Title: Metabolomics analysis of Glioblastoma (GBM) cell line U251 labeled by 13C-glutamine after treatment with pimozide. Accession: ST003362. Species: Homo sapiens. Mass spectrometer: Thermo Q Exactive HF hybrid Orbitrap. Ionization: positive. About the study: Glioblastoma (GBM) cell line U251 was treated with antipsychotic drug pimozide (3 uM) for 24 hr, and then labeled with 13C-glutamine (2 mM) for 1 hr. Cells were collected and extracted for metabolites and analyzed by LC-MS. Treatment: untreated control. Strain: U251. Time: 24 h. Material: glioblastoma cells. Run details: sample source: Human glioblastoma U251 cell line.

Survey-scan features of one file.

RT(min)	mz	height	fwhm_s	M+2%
1.65	131.016	6.6e5	1	-
1.65	333.082	6.6e5	1	-
1.65	302.218	3.6e5	1	-
1.65	192.123	1.1e6	2	-
1.65	102.127	8.2e5	18	-
1.65	233.101	7.2e5	2	-
1.65	156.076	7.0e5	2	-
1.65	166.053	5.3e5	2	-
1.65	334.085	5.2e5	2	-
1.65	102.037	4.7e5	1	-
1.65	306.092	1.0e6	2	-
1.65	659.135	7.8e5	1	-
1.65	210.169	3.7e5	2	-
1.65	389.177	3.3e5	1	-
1.65	357.070	1.2e6	2	-
1.65	60.081	5.9e5	22	-
1.65	171.149	4.3e5	26	-
1.65	255.083	4.1e5	2	-
1.65	266.115	4.0e5	10	-
1.65	89.115	3.9e5	2	-
1.65	117.074	3.8e5	2	-
1.66	90.055	5.3e5	3	-
1.66	368.027	5.0e5	1	-
1.66	151.096	4.1e5	10	-
1.66	74.096	3.2e5	4	-
1.66	390.009	2.4e5	1	-
1.66	99.055	2.2e5	4	-
1.66	96.044	2.0e5	4	-
1.66	129.065	1.1e6	3	-
1.66	193.143	8.7e5	2	-
1.66	224.114	4.9e5	2	-
1.66	175.119	4.3e5	3	-
1.66	64.016	3.6e5	3	-
1.66	379.052	3.3e5	1	-
1.66	328.074	3.2e5	2	-
1.66	147.076	2.5e5	3	-
1.66	101.059	2.1e5	3	-
1.66	206.103	2.1e5	1	-
1.66	108.080	2.1e5	3	-
1.66	259.113	1.9e5	2	-
1.66	128.107	1.8e5	0	-
1.66	96.055	1.8e5	3	-
1.66	147.112	1.7e5	3	-
1.66	429.037	1.6e5	3	-
1.66	202.180	1.5e5	3	-
1.66	374.036	9.3e5	1	-
1.66	246.096	5.6e5	1	-
1.66	113.963	3.9e5	4	-
1.66	114.066	3.5e5	2	-
1.66	135.101	2.8e5	3	-
1.66	172.133	2.6e5	3	-
1.66	203.223	2.3e5	1	-
1.66	137.071	2.0e5	3	-
1.66	144.047	1.7e5	3	-
1.66	173.984	1.7e5	3	-
1.66	202.071	1.5e5	1	-
1.66	174.075	4.0e5	9	-
1.66	450.017	3.7e5	4	-
1.66	213.146	3.1e5	13	-
1.66	466.013	3.1e5	3	-
1.66	76.039	2.7e5	8	-
1.66	529.984	2.5e5	4	-
1.66	197.000	2.3e5	4	-
1.66	82.537	2.1e5	3	-
1.66	126.066	2.0e5	4	-
1.66	186.034	1.9e5	3	-
1.66	523.997	1.8e5	3	-
1.66	83.060	1.7e5	3	-
1.66	109.101	1.6e5	2	-
1.66	431.994	1.5e5	1	-
1.67	508.002	5.7e5	11	-
1.67	84.044	4.0e5	2	-
1.67	151.070	2.2e5	4	-
1.67	185.164	2.0e5	4	-
1.67	193.119	1.9e5	3	-
1.67	182.985	1.8e5	4	-
1.67	168.123	1.7e5	4	-
1.67	157.141	1.5e5	4	-
1.67	178.133	6.5e5	5	-
1.67	173.078	5.9e5	11	-
1.67	193.008	2.9e5	2	-
1.67	290.009	4.8e5	2	-
1.67	311.990	1.8e5	2	-
1.67	172.956	1.7e5	4	-
1.68	229.154	5.2e5	3	-
1.68	86.060	3.4e5	25	-
1.69	111.117	2.5e5	2	-
1.69	90.976	1.0e6	22	-
1.69	96.921	2.7e5	12	-
1.69	126.022	2.5e5	15	-
1.69	164.930	2.0e5	3	-
1.69	196.057	1.5e5	3	-
1.69	155.974	6.1e5	27	-
1.69	82.945	5.5e5	14	-
1.69	142.948	3.2e5	11	-
1.69	183.101	1.8e5	3	-
1.70	74.060	4.8e5	16	-
1.70	141.958	2.3e5	26	-
1.70	421.258	1.8e5	2	-
1.70	443.270	1.5e5	2	-
1.71	357.234	1.8e5	3	-
1.71	118.065	2.3e5	3	-
1.72	79.054	2.3e5	3	-
1.72	97.065	4.5e5	4	-
1.72	158.964	2.1e5	1	-
1.72	114.437	2.0e5	2	-
1.72	113.746	1.8e5	2	-
1.72	115.088	1.1e6	3	-
1.72	96.080	1.0e6	3	-
1.72	200.048	3.6e5	6	-
1.73	399.245	2.2e5	3	-
1.73	406.143	1.7e5	1	-
1.73	242.641	1.7e5	1	-
1.73	116.098	4.1e5	3	-
1.73	258.979	3.5e5	4	-
1.74	215.016	1.1e6	3	-
1.74	247.128	2.5e5	4	-
1.74	219.029	6.9e5	3	-
1.74	262.993	2.1e5	3	-
1.74	239.004	1.7e5	3	-
1.74	90.055	3.6e5	18	-
1.74	169.086	1.8e5	17	-
1.74	242.014	1.8e5	3	-
1.74	256.153	1.7e5	1	-
1.75	220.032	1.5e5	2	-
1.75	241.011	8.2e5	3	-
1.75	97.039	2.3e5	22	-
1.75	240.008	2.0e5	2	-
1.75	125.071	2.8e5	25	-
1.75	252.971	1.7e5	3	-
1.75	377.232	1.6e5	2	-
1.75	107.049	2.5e5	4	-
1.76	194.103	4.6e5	5	-
1.78	208.063	1.8e5	4	-
1.78	520.332	1.7e5	5	-
1.79	144.048	2.6e5	4	-
1.79	158.081	1.6e5	3	-
1.80	84.081	6.0e5	14	-
1.80	476.306	2.9e5	4	-
1.80	432.237	2.3e5	12	-
1.81	116.107	6.4e5	8	-
1.83	432.279	4.6e5	4	-
1.85	388.253	5.0e5	5	-
1.86	124.087	1.7e5	17	-
1.87	88.058	3.3e5	13	-
1.87	131.118	2.1e5	14	-
1.89	157.083	8.3e5	6	-
1.89	88.039	1.6e5	3	-
1.90	172.097	1.5e5	3	-
1.90	344.227	6.6e5	5	-
1.91	84.044	2.8e5	2	-
1.93	88.112	3.2e5	1	-
1.94	300.201	7.6e5	5	-
1.94	283.174	2.1e5	5	-
1.95	74.060	4.0e5	9	-
1.97	291.082	2.7e5	8	-
1.98	88.112	4.2e5	2	-
1.98	138.091	1.8e5	21	-
1.99	129.052	1.1e6	8	-
2.00	134.045	1.6e5	11	-
2.01	84.044	2.8e5	6	-
2.01	261.131	1.7e5	3	-
2.01	256.175	6.6e5	3	-
2.02	69.045	4.4e5	26	-
2.03	128.070	1.6e5	5	-
2.03	61.040	2.0e5	18	-
2.03	124.097	2.0e5	7	-
2.04	429.039	1.5e5	2	-
2.04	90.977	5.5e5	5	-
2.04	222.112	2.4e5	15	-
2.04	167.079	1.5e5	2	-
2.05	145.097	1.7e5	5	-
2.06	130.056	1.9e5	1	-
2.06	282.119	4.5e5	14	-
2.07	212.149	3.7e5	2	-
2.07	141.065	2.5e5	12	-
2.08	217.105	9.1e5	3	-
2.08	151.062	1.7e5	3	-
2.10	130.581	6.8e5	3	-
2.10	129.739	6.1e5	3	-
2.10	132.159	4.9e5	4	-
2.10	156.076	1.8e5	1	-
2.10	298.287	3.5e5	3	-
2.10	310.140	1.8e5	4	-
2.11	86.097	4.8e5	4	-
2.11	213.070	2.2e5	1	-
2.11	344.227	1.5e5	1	-
2.12	296.290	1.1e6	3	-
2.12	131.082	1.7e5	3	-
2.13	79.021	4.9e5	6	-
2.13	450.017	3.4e5	2	-
2.14	167.092	6.8e5	15	-
2.14	576.497	3.0e5	4	-
2.14	82.945	1.6e5	12	-
2.15	84.081	4.5e5	9	-
2.15	98.512	3.1e5	7	-
2.15	129.066	3.9e5	32	-
2.15	144.066	3.0e5	1	-
2.15	141.065	2.3e5	13	-
2.15	60.081	3.0e5	52	-
2.16	120.065	2.6e5	32	-
2.16	160.133	2.4e5	13	-
2.16	137.065	2.2e5	8	-
2.16	195.099	5.5e5	2	-
2.16	109.101	3.5e5	2	-
2.17	155.106	2.2e5	2	-
2.17	173.117	2.1e5	1	-
2.17	126.022	1.6e5	12	-
2.17	70.065	1.7e5	2	-
2.17	157.097	3.5e5	7	-
2.17	162.112	3.1e5	16	-
2.17	130.086	2.2e5	14	-
2.18	114.066	2.5e5	124	-
2.18	229.118	1.6e5	1	-
2.18	429.038	1.6e5	12	-
2.18	402.357	2.9e5	2	-
2.18	90.055	1.5e5	40	-
2.18	134.035	1.5e5	7	-
2.19	181.083	3.3e5	1	-
2.19	210.089	2.0e5	3	-
2.19	215.127	1.8e5	2	-
2.19	251.125	2.6e5	2	-
2.19	508.002	2.0e5	23	-
2.19	211.132	1.9e5	2	-
2.19	235.094	3.5e5	1	-
2.19	241.068	1.7e5	1	-
2.19	246.169	1.6e5	2	-
2.19	511.224	3.5e5	1	-
2.19	107.049	3.3e5	1	-
2.19	99.055	1.6e5	102	-
2.20	137.096	1.6e5	2	-
2.20	237.110	3.9e5	2	-
2.20	197.117	2.4e5	1	-
2.20	168.123	1.1e6	1	-
2.20	183.101	5.9e5	1	-
2.20	245.078	5.7e5	1	-
2.20	201.112	3.1e5	2	-
2.20	189.052	3.0e5	1	-
2.20	239.068	2.7e5	1	-
2.20	227.175	2.4e5	1	-
2.20	146.117	1.9e5	21	-
2.20	239.089	1.9e5	1	-
2.20	441.297	1.7e5	77	-
2.20	89.059	1.7e5	1	-
2.20	253.083	1.6e5	1	-
2.20	261.052	1.6e5	1	-
2.20	279.120	1.6e5	1	-
2.20	167.068	1.5e5	1	-
2.21	116.143	5.4e5	1	-
2.21	95.085	2.6e5	3	-
2.21	218.139	2.4e5	2	-
2.21	403.193	2.4e5	2	-
2.21	359.167	1.8e5	1	-
2.21	232.154	1.5e5	2	-
2.21	165.091	2.1e5	1	-
2.21	354.211	1.6e5	2	-
2.21	260.149	1.5e5	2	-
2.21	169.086	9.7e5	1	-
2.21	225.052	3.8e5	1	-
2.21	187.096	3.7e5	1	-
2.21	188.074	1.9e5	1	-
2.21	181.026	9.2e5	1	-
2.21	198.052	4.3e5	1	-
2.21	141.091	2.6e5	2	-
2.21	272.222	1.8e5	1	-
2.22	91.054	1.5e5	1	-
2.22	190.107	2.3e5	2	-
2.22	74.096	3.3e5	11	-
2.22	184.073	2.9e5	27	-
2.22	86.060	2.1e5	58	-
2.22	361.125	1.9e5	4	-
2.22	128.107	1.6e5	4	-
2.22	124.052	1.6e5	2	-
2.23	104.053	3.5e5	10	-
2.23	195.062	1.7e5	2	-
2.23	345.151	3.1e5	4	-
2.23	102.055	2.1e5	18	-
2.23	124.087	1.8e5	30	-
2.24	125.071	3.7e5	49	-
2.26	158.117	1.7e5	13	-
2.27	275.232	2.6e5	2	-
2.27	393.241	2.3e5	2	-
2.27	282.146	9.4e5	3	8
2.27	303.238	4.7e5	3	-
2.27	80.948	2.7e5	23	-
2.27	198.185	2.2e5	3	-
2.27	186.034	1.8e5	13	-
2.29	197.000	2.8e5	15	-
2.29	195.062	1.5e5	3	-
2.30	84.081	3.8e5	6	-
2.30	243.087	3.8e5	4	-
2.30	112.050	3.5e5	19	-
2.30	244.092	3.5e5	12	-
2.32	155.974	6.3e5	19	-
2.33	147.030	3.5e5	17	-
2.33	148.023	3.0e5	16	-
2.34	160.075	3.4e5	3	-
2.34	173.985	2.0e5	15	-
2.35	100.021	3.4e5	16	-
2.38	206.129	2.7e5	15	-
2.38	205.126	6.4e5	16	-
2.40	107.070	3.2e5	2	-
2.40	124.097	4.2e5	2	-
2.41	84.044	4.7e5	3	-
2.41	268.131	3.2e5	1	-
2.41	239.125	1.5e5	2	-
2.41	74.096	3.0e5	9	-
2.41	146.165	1.8e5	36	-
2.43	254.115	4.2e5	2	-
2.43	170.153	2.1e5	2	-
2.43	152.143	1.6e5	2	-
2.44	239.145	2.1e5	2	-
2.44	102.091	2.1e5	121	-
2.44	374.036	2.1e5	20	-
2.44	175.119	2.0e5	26	-
2.45	102.128	7.7e5	115	-
2.45	244.154	1.6e5	3	-
2.45	61.028	6.4e5	1	-
2.45	158.154	2.9e5	19	-
2.45	315.102	2.3e5	14	-
2.46	84.081	4.2e5	9	-
2.46	331.075	3.2e5	13	-
2.46	89.071	1.6e5	10	-
2.47	257.099	1.0e6	3	-
2.47	273.073	1.5e5	3	-
2.47	217.107	2.7e5	3	-
2.50	335.089	7.9e5	14	5
2.50	352.054	4.9e5	17	-
2.50	311.103	2.2e5	14	-
2.50	258.278	2.1e5	4	-
2.50	312.104	1.8e5	14	-
2.50	314.110	3.6e5	15	-
2.50	346.046	2.9e5	11	-
2.50	90.976	2.6e5	28	-
2.51	152.070	7.9e5	14	-
2.51	258.109	3.2e5	29	-
2.51	138.066	3.0e5	12	-
2.51	203.223	1.6e5	24	-
2.52	234.160	4.6e5	6	-
2.53	84.044	2.5e5	20	-
2.53	104.070	1.7e5	58	-
2.55	74.060	4.0e5	58	-
2.55	74.096	3.0e5	9	-
2.55	84.081	3.7e5	2	-
2.55	108.081	1.8e5	17	-
2.56	224.128	3.7e5	124	-
2.56	184.133	2.4e5	5	-
2.56	202.144	1.8e5	4	-
2.59	139.050	4.0e5	16	-
2.60	84.081	3.2e5	3	-
2.61	107.049	1.5e5	12	-
2.62	141.958	3.2e5	40	-
2.62	182.985	2.9e5	48	-
2.62	348.069	1.9e5	17	-
2.62	121.039	2.2e5	12	-
2.63	168.065	7.3e5	19	-
2.65	74.096	3.0e5	20	-
2.68	84.081	3.3e5	3	-
2.68	113.963	1.8e5	70	-
2.68	344.090	9.2e5	9	-
2.70	241.079	3.3e5	18	-
2.70	219.097	3.2e5	15	-
2.70	230.247	1.7e5	13	-
2.70	84.081	3.3e5	59	-
2.73	80.948	2.0e5	3	-
2.77	80.948	1.7e5	5	-
2.82	157.097	3.0e5	20	-
2.82	262.128	3.5e5	15	-
2.83	130.050	4.1e5	11	-
2.85	190.071	5.4e5	8	-
2.85	213.073	1.5e5	9	-
2.86	212.053	5.9e5	8	-
2.86	97.039	2.6e5	43	-
2.86	124.076	1.5e5	7	-
2.86	84.044	1.9e5	6	-
2.87	80.948	1.6e5	36	-
2.94	84.044	1.9e5	61	-
2.97	116.107	2.9e5	18	-
3.00	242.641	2.3e5	24	-
3.04	210.110	6.2e5	9	-
3.04	142.122	2.1e5	9	-
3.04	170.117	7.4e5	9	-
3.05	274.274	1.8e5	13	-
3.06	188.128	4.9e5	10	-
3.06	74.096	2.6e5	8	-
3.11	221.092	1.6e5	5	-
3.18	202.180	3.1e5	18	-
3.19	74.096	2.6e5	14	-
3.26	61.040	1.8e5	72	-
3.26	218.138	2.2e5	25	-
3.41	608.088	6.5e5	75	-
3.41	630.068	1.9e5	52	-
3.42	222.112	2.1e5	122	-
3.43	61.028	5.7e5	25	-
3.43	74.096	2.9e5	17	-
3.43	176.066	2.0e5	5	-
3.45	226.045	3.5e5	8	-
3.46	204.063	5.8e5	6	-
3.46	69.070	5.5e5	6	-
3.46	220.037	3.3e5	5	-
